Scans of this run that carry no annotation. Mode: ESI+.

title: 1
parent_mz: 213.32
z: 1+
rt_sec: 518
peaks:
  55.07: 246
  55.11: 43
  67.12: 43
  79.13: 88
  81.15: 61
  91.14: 73
  93.16: 128
  107.19: 366
  111.15: 67
  117.19: 72
  125.22: 691
  135.21: 179
  153.24: 1000
  163.24: 87
  171.27: 32
  181.27: 285
  199.29: 112

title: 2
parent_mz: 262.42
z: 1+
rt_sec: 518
peaks:
  55.07: 36
  91.14: 32
  93.16: 66
  107.19: 177
  117.19: 30
  125.22: 256
  135.21: 147
  153.24: 1000
  167.27: 103
  181.27: 504
  185.30: 45
  199.29: 244
  213.32: 415

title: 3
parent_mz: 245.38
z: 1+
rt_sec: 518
peaks:
  55.07: 83
  79.13: 59
  81.15: 35
  91.14: 63
  93.16: 144
  107.19: 294
  117.19: 45
  125.22: 418
  135.21: 199
  153.24: 1000
  167.27: 74
  171.27: 34
  181.27: 372
  181.36: 32
  199.29: 159
  213.32: 65
  227.41: 121

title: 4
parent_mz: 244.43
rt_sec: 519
peaks:
  55.07: 31
  55.11: 63
  69.14: 66
  81.15: 109
  83.17: 101
  93.16: 74
  95.18: 98
  97.20: 72
  107.19: 136
  125.22: 139
  153.24: 266
  163.31: 152
  180.35: 236
  181.27: 90
  181.34: 64
  198.38: 65
  226.40: 1000

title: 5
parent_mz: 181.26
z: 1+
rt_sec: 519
peaks:
  55.07: 761
  55.11: 155
  57.02: 66
  57.99: 62
  69.10: 39
  79.13: 291
  81.15: 232
  85.11: 57
  91.14: 238
  93.16: 323
  99.06: 41
  107.19: 490
  111.15: 241
  117.09: 209
  117.19: 198
  121.22: 231
  123.20: 146
  125.18: 153
  125.22: 1000
  135.21: 423
  140.13: 105
  153.24: 689
  181.27: 782
  181.30: 177

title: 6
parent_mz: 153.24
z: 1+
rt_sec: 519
peaks:
  55.07: 1000
  55.11: 207
  67.12: 88
  69.14: 84
  79.13: 161
  81.15: 234
  83.13: 37
  85.11: 39
  91.14: 71
  93.16: 179
  95.14: 50
  97.20: 85
  107.19: 179
  111.19: 37
  125.22: 679
  135.21: 57
  153.21: 41
  153.24: 202

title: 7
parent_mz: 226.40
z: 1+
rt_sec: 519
peaks:
  55.07: 38
  55.11: 282
  57.13: 154
  67.12: 124
  69.14: 193
  81.15: 322
  83.17: 309
  85.04: 55
  93.16: 134
  95.18: 261
  97.20: 180
  107.19: 186
  118.10: 20
  121.22: 161
  162.17: 27
  163.31: 305
  180.35: 626
  181.34: 116
  198.38: 117
  226.40: 1000

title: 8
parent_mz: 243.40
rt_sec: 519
peaks:
  81.15: 113
  91.14: 110
  95.18: 108
  105.17: 129
  119.20: 178
  123.20: 111
  133.23: 354
  151.26: 93
  161.26: 170
  161.29: 497
  179.28: 241
  179.32: 195
  189.31: 118
  207.34: 1000
  225.37: 226
  243.40: 145

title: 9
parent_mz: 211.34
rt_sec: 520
peaks:
  55.07: 70
  67.12: 190
  81.11: 49
  81.15: 189
  89.04: 37
  91.14: 284
  93.16: 183
  105.17: 274
  107.19: 145
  109.17: 139
  115.09: 62
  119.20: 240
  123.17: 31
  129.08: 70
  133.23: 865
  137.23: 315
  146.85: 35
  151.23: 186
  151.26: 494
  161.26: 503
  166.32: 243
  179.28: 1000
  211.34: 154

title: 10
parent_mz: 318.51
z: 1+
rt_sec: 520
peaks:
  125.18: 51
  173.27: 67
  175.25: 84
  177.27: 53
  191.30: 544
  192.30: 43
  201.29: 50
  219.32: 1000
  220.32: 65
  231.37: 37
  237.35: 145
  251.38: 912
  252.38: 88
  259.39: 52
  283.43: 86
  318.59: 41

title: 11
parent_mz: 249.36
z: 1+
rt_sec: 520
peaks:
  79.13: 51
  81.11: 272
  85.04: 150
  103.07: 38
  107.16: 75
  121.18: 86
  126.11: 76
  133.23: 46
  143.23: 79
  144.14: 75
  147.23: 54
  149.21: 121
  161.26: 109
  171.25: 75
  189.28: 1000
  203.31: 87
  203.34: 45
  231.33: 155
  231.37: 72
  249.36: 343
  249.39: 102

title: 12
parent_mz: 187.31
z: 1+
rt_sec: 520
peaks:
  55.11: 161
  83.17: 303
  88.11: 1000
  105.15: 35
  187.31: 481

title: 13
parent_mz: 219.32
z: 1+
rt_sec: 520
peaks:
  91.14: 55
  119.20: 53
  131.18: 194
  131.22: 117
  137.23: 85
  145.21: 56
  145.25: 93
  159.20: 1000
  159.24: 143
  159.27: 115
  173.27: 51
  173.30: 59
  177.23: 36
  191.30: 92
  219.28: 58
  219.32: 306
  219.36: 191
  219.39: 57

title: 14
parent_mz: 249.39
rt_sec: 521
peaks:
  61.07: 45
  79.13: 62
  81.11: 243
  85.04: 259
  103.07: 31
  105.17: 63
  107.16: 63
  121.18: 79
  126.11: 84
  144.14: 63
  147.23: 81
  149.21: 125
  161.26: 138
  171.25: 111
  189.24: 33
  189.28: 1000
  189.31: 105
  203.31: 107
  217.32: 90
  231.33: 159
  231.37: 113
  249.36: 342
  249.40: 189

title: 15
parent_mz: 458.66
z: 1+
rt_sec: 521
peaks:
  173.54: 357
  303.42: 409
  331.45: 458
  345.48: 357
  349.47: 445
  363.50: 444
  377.50: 343
  381.53: 453
  391.53: 629
  391.56: 555
  409.55: 1000
  409.59: 490
  423.58: 867
  423.62: 614
  441.61: 505
  441.65: 345

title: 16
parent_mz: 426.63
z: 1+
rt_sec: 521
peaks:
  299.42: 300
  313.45: 339
  317.45: 423
  331.48: 594
  345.51: 321
  349.47: 288
  349.51: 428
  359.50: 609
  363.54: 401
  373.53: 310
  377.50: 354
  377.53: 970
  391.56: 1000
  409.56: 446
  409.59: 921
  426.63: 361

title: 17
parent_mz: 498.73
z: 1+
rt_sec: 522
peaks:
  371.52: 368
  385.55: 370
  389.55: 358
  403.54: 315
  403.57: 648
  413.57: 281
  417.57: 310
  417.60: 400
  431.60: 702
  431.63: 304
  435.60: 284
  445.63: 446
  445.66: 319
  449.59: 460
  449.63: 828
  449.66: 206
  450.63: 309
  463.62: 372
  463.66: 1000
  463.69: 391
  464.66: 484
  467.65: 175
  481.68: 610
  481.72: 171
  482.69: 385
  498.73: 179
  498.81: 217

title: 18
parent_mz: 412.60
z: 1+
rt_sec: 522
peaks:
  257.37: 395
  285.39: 372
  289.43: 311
  303.42: 477
  317.45: 684
  331.48: 330
  335.48: 530
  345.48: 524
  345.51: 309
  349.51: 388
  363.50: 908
  377.53: 810
  377.57: 526
  395.56: 1000
  395.60: 299
  412.61: 320
  412.69: 439

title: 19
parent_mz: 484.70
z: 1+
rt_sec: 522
peaks:
  127.16: 192
  357.49: 472
  371.52: 396
  375.52: 428
  389.55: 673
  399.58: 418
  403.54: 372
  403.57: 416
  407.57: 438
  417.57: 812
  417.60: 542
  431.60: 350
  431.63: 477
  435.60: 1000
  435.63: 504
  436.60: 352
  449.63: 884
  449.66: 840
  450.66: 217
  467.65: 729
  467.69: 492
  468.66: 321
  484.70: 252
  484.74: 196

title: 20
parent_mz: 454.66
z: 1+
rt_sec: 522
peaks:
  299.42: 345
  327.45: 400
  341.48: 324
  345.48: 470
  359.51: 713
  363.50: 321
  373.53: 342
  377.53: 594
  387.53: 590
  387.56: 427
  391.56: 440
  401.59: 440
  405.56: 997
  419.59: 1000
  419.62: 687
  422.66: 406
  437.61: 991
  437.65: 488
  454.66: 433
  454.69: 221

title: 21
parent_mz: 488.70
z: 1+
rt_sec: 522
peaks:
  173.54: 445
  333.46: 381
  347.46: 367
  361.49: 416
  375.52: 345
  379.51: 423
  393.54: 588
  403.57: 386
  407.54: 340
  411.57: 351
  421.57: 822
  421.60: 681
  435.63: 418
  439.60: 941
  439.63: 447
  453.63: 523
  453.66: 557
  471.66: 413
  488.68: 251
  488.71: 304
  488.78: 475
  488.82: 1000

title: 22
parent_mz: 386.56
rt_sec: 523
peaks:
  231.33: 215
  259.35: 268
  263.39: 206
  273.38: 215
  277.38: 291
  291.41: 407
  309.44: 354
  319.43: 311
  319.47: 227
  323.47: 248
  337.46: 558
  337.50: 229
  351.49: 337
  351.53: 256
  369.52: 376
  386.57: 1000
  386.65: 138
  386.69: 310

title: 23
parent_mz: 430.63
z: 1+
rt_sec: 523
peaks:
  261.37: 324
  275.40: 444
  303.42: 426
  307.42: 367
  317.45: 347
  321.45: 454
  331.45: 371
  335.48: 703
  349.47: 422
  353.51: 532
  363.50: 796
  367.54: 471
  381.53: 1000
  395.56: 893
  395.60: 305
  413.59: 644
  430.72: 181

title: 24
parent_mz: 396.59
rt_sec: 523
peaks:
  241.36: 300
  245.36: 276
  259.39: 321
  287.41: 342
  301.44: 524
  305.44: 341
  315.47: 281
  319.47: 505
  329.46: 448
  333.50: 355
  347.49: 694
  361.52: 733
  365.52: 322
  378.65: 162
  379.51: 371
  379.55: 1000
  396.60: 304
  396.68: 756

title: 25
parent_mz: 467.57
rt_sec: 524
peaks:
  85.15: 174
  89.13: 145
  93.16: 156
  105.17: 119
  131.22: 144
  373.53: 123
  401.56: 156
  415.59: 116
  419.55: 131
  419.59: 190
  433.58: 143
  433.62: 299
  433.65: 97
  450.66: 70
  451.61: 158
  451.64: 207
  467.57: 1000
  467.62: 166
  467.65: 223
  467.75: 89

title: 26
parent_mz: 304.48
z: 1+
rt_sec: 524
peaks:
  107.19: 130
  113.17: 90
  115.15: 67
  119.20: 118
  125.18: 92
  135.21: 83
  149.24: 207
  167.27: 220
  177.27: 242
  191.30: 98
  195.29: 844
  205.29: 83
  209.32: 234
  213.32: 94
  237.35: 790
  255.38: 149
  269.41: 1000

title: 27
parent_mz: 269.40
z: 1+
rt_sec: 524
peaks:
  107.19: 226
  109.21: 95
  115.15: 32
  121.22: 195
  123.20: 220
  135.21: 118
  137.23: 107
  139.25: 129
  149.24: 293
  167.27: 365
  177.27: 168
  191.30: 197
  195.29: 1000
  209.32: 231
  219.32: 118
  237.35: 550
  269.41: 163

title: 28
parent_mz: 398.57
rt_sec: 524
peaks:
  261.37: 456
  275.40: 473
  285.43: 409
  289.39: 587
  303.42: 743
  303.46: 463
  321.45: 623
  331.45: 500
  331.48: 609
  335.48: 531
  349.47: 1000
  349.51: 494
  363.50: 655
  363.54: 848
  381.53: 793
  381.57: 540
  398.66: 305

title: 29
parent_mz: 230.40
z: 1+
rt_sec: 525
peaks:
  57.09: 74
  69.14: 273
  81.15: 71
  93.16: 116
  95.18: 62
  97.16: 123
  107.19: 109
  121.22: 76
  135.25: 426
  152.29: 222
  153.28: 260
  163.27: 78
  170.32: 94
  180.32: 163
  195.33: 81
  198.35: 1000

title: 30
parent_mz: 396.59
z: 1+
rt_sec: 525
peaks:
  261.37: 448
  271.37: 412
  289.39: 448
  303.42: 685
  303.46: 531
  321.45: 738
  321.49: 428
  331.45: 474
  331.48: 536
  335.48: 533
  349.47: 928
  349.51: 547
  363.50: 581
  363.54: 994
  381.53: 1000
  381.57: 730

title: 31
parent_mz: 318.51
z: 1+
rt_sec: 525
peaks:
  101.12: 42
  115.15: 120
  137.20: 189
  137.23: 237
  145.24: 95
  169.29: 108
  173.27: 141
  173.54: 160
  191.30: 388
  201.29: 98
  209.32: 129
  219.32: 1000
  237.35: 491
  251.38: 313
  255.38: 93
  259.39: 96
  301.44: 121
  318.59: 223

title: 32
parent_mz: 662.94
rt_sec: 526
peaks:
  83.13: 64
  135.25: 56
  141.23: 81
  158.27: 216
  161.22: 55
  163.24: 78
  165.25: 58
  173.54: 509
  176.30: 71
  177.27: 58
  183.28: 99
  185.28: 61
  219.32: 51
  233.35: 56
  303.03: 39
  305.76: 43
  325.15: 49
  328.57: 1000
  329.58: 233
  404.80: 47
  482.67: 53
  495.75: 46
  555.74: 50
  588.44: 44
  627.86: 58
  662.97: 90

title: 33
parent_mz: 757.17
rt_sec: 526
peaks:
  123.20: 33
  140.25: 62
  141.23: 51
  146.85: 30
  158.27: 205
  173.54: 52
  176.30: 85
  311.53: 62
  328.55: 36
  328.57: 1000
  329.58: 337
  488.72: 32
  723.01: 36
  740.07: 34
  757.18: 46

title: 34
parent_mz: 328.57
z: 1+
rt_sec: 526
peaks:
  81.15: 79
  95.18: 166
  98.16: 53
  98.19: 100
  99.18: 49
  112.22: 48
  116.22: 29
  123.20: 167
  135.25: 31
  140.25: 376
  141.23: 201
  158.27: 732
  159.28: 44
  176.30: 394
  311.53: 100
  328.57: 1000

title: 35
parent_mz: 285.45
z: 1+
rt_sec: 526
peaks:
  67.12: 286
  105.17: 165
  123.20: 397
  145.24: 150
  147.26: 456
  151.23: 232
  171.29: 284
  175.25: 144
  175.29: 197
  189.31: 1000
  193.28: 160
  203.27: 151
  207.34: 818
  217.34: 568
  235.37: 940
  253.39: 453

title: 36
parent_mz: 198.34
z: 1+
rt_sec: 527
peaks:
  55.07: 75
  55.11: 205
  57.02: 33
  57.13: 173
  67.12: 256
  69.14: 1000
  79.13: 225
  81.15: 224
  93.16: 366
  95.18: 193
  97.16: 234
  107.19: 317
  116.08: 83
  135.25: 674
  152.29: 694
  153.28: 347
  170.32: 198
  180.32: 289
  198.35: 717

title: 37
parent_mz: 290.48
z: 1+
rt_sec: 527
peaks:
  67.12: 91
  81.15: 212
  95.18: 124
  111.15: 106
  125.18: 98
  135.25: 196
  139.21: 96
  149.28: 121
  159.27: 423
  177.30: 1000
  195.33: 267
  205.33: 188
  209.36: 829
  223.35: 306
  237.38: 130
  255.41: 205

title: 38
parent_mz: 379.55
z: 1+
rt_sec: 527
peaks:
  241.36: 355
  259.39: 306
  286.50: 359
  287.41: 315
  301.44: 447
  303.46: 377
  319.47: 335
  329.46: 295
  331.48: 1000
  345.51: 551
  347.49: 399
  361.52: 309
  363.50: 340
  363.54: 991
  379.51: 418
  379.55: 719

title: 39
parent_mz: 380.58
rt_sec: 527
peaks:
  147.25: 550
  165.22: 179
  243.34: 168
  285.43: 248
  286.50: 621
  303.42: 158
  303.46: 310
  317.49: 195
  331.45: 164
  331.48: 617
  345.51: 312
  349.47: 167
  349.51: 146
  363.50: 223
  363.54: 564
  380.55: 172
  380.67: 1000

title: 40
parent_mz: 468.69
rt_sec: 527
peaks:
  173.54: 252
  341.48: 345
  355.51: 332
  359.50: 345
  373.53: 494
  387.53: 273
  391.56: 370
  401.56: 595
  405.59: 343
  419.55: 326
  419.59: 627
  433.58: 292
  433.62: 1000
  433.65: 507
  434.62: 261
  451.61: 331
  451.64: 942
  451.68: 294
  468.65: 182
  468.69: 293

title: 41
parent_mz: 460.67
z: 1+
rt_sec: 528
peaks:
  173.54: 319
  273.38: 382
  287.41: 320
  301.41: 416
  305.44: 327
  333.46: 709
  347.49: 398
  351.49: 396
  361.49: 414
  365.52: 472
  375.52: 318
  379.52: 502
  393.54: 916
  411.57: 1000
  425.60: 864
  425.64: 332
  460.66: 388
  460.69: 275
  460.76: 257

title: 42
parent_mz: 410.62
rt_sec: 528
peaks:
  273.38: 337
  301.41: 339
  315.44: 327
  315.47: 444
  333.46: 497
  333.50: 364
  343.49: 387
  347.49: 399
  361.49: 657
  361.52: 591
  375.52: 429
  375.55: 721
  393.54: 779
  393.58: 1000
  410.59: 418
  410.63: 337

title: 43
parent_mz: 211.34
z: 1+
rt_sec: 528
peaks:
  55.07: 237
  57.09: 250
  69.10: 30
  81.15: 281
  85.11: 26
  91.14: 219
  93.16: 258
  95.18: 219
  101.12: 36
  105.17: 364
  107.19: 333
  111.15: 197
  111.19: 279
  133.23: 813
  147.26: 377
  151.26: 662
  165.29: 403
  179.28: 723
  183.32: 851
  211.34: 1000

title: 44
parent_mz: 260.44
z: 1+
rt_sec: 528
peaks:
  57.09: 42
  81.15: 39
  93.16: 31
  107.19: 53
  111.19: 69
  133.23: 35
  147.26: 127
  151.26: 58
  165.29: 152
  175.29: 36
  183.32: 605
  193.31: 56
  211.34: 1000

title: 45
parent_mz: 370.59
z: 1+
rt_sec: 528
peaks:
  205.33: 219
  215.32: 152
  233.35: 224
  251.38: 158
  261.37: 164
  275.40: 205
  279.40: 133
  293.43: 231
  303.42: 158
  321.45: 252
  335.48: 181
  335.52: 1000
  336.52: 198
  353.51: 260
  353.55: 161
  370.64: 258

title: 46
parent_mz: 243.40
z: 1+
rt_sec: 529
peaks:
  55.07: 100
  57.09: 142
  67.12: 86
  81.15: 150
  91.14: 86
  93.16: 100
  95.18: 100
  101.12: 38
  105.17: 132
  107.19: 167
  111.19: 153
  119.20: 91
  147.26: 328
  151.26: 138
  165.29: 286
  175.19: 132
  183.32: 1000
  193.31: 105
  211.34: 892

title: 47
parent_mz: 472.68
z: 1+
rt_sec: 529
peaks:
  317.45: 349
  345.48: 449
  359.50: 301
  363.50: 469
  373.50: 312
  377.53: 554
  391.53: 327
  391.56: 271
  395.56: 355
  405.56: 656
  405.59: 304
  423.58: 1000
  423.62: 254
  424.59: 270
  437.61: 751
  437.65: 378
  455.64: 423
  472.77: 208

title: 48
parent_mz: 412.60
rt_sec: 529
peaks:
  257.37: 344
  275.40: 406
  285.39: 412
  289.43: 341
  303.42: 429
  317.45: 640
  317.49: 526
  335.48: 577
  345.48: 544
  345.51: 693
  349.51: 359
  363.50: 1000
  377.53: 845
  377.57: 842
  380.67: 216
  395.56: 767
  395.60: 379
  412.73: 202

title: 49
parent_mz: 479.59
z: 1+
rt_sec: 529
peaks:
  89.13: 297
  91.14: 130
  93.16: 194
  105.17: 186
  117.19: 162
  119.20: 164
  129.20: 120
  131.22: 167
  133.23: 94
  143.23: 110
  145.24: 110
  157.26: 114
  159.27: 122
  169.27: 93
  171.29: 112
  211.36: 137
  445.66: 45
  463.66: 71
  479.59: 1000
  479.66: 198
  479.70: 68

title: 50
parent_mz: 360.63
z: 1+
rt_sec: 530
peaks:
  81.15: 117
  95.18: 299
  99.18: 91
  123.20: 195
  140.25: 527
  155.26: 152
  158.27: 922
  172.30: 550
  190.33: 657
  311.42: 81
  311.46: 80
  324.57: 460
  325.58: 93
  342.60: 1000
  343.61: 188
  360.63: 171

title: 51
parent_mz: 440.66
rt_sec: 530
peaks:
  313.45: 383
  327.48: 361
  331.45: 349
  331.48: 413
  345.48: 372
  345.51: 629
  359.51: 333
  363.50: 429
  373.53: 709
  377.57: 323
  391.53: 671
  391.56: 677
  405.56: 386
  405.59: 1000
  423.58: 681
  423.62: 806
  440.67: 217
  440.72: 178

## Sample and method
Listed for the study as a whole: Synechococcus, environmental samples
MS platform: Orbitrap ID-X
Sample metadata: extract: PPL solid-phase extraction; material: marine dissolved organic matter; method: Orbitrap ID-X, positive mode, MS2
Project: DOM Interlab-LCMS 2021 - lab13
Tags: DOM, Interlab study
Accession: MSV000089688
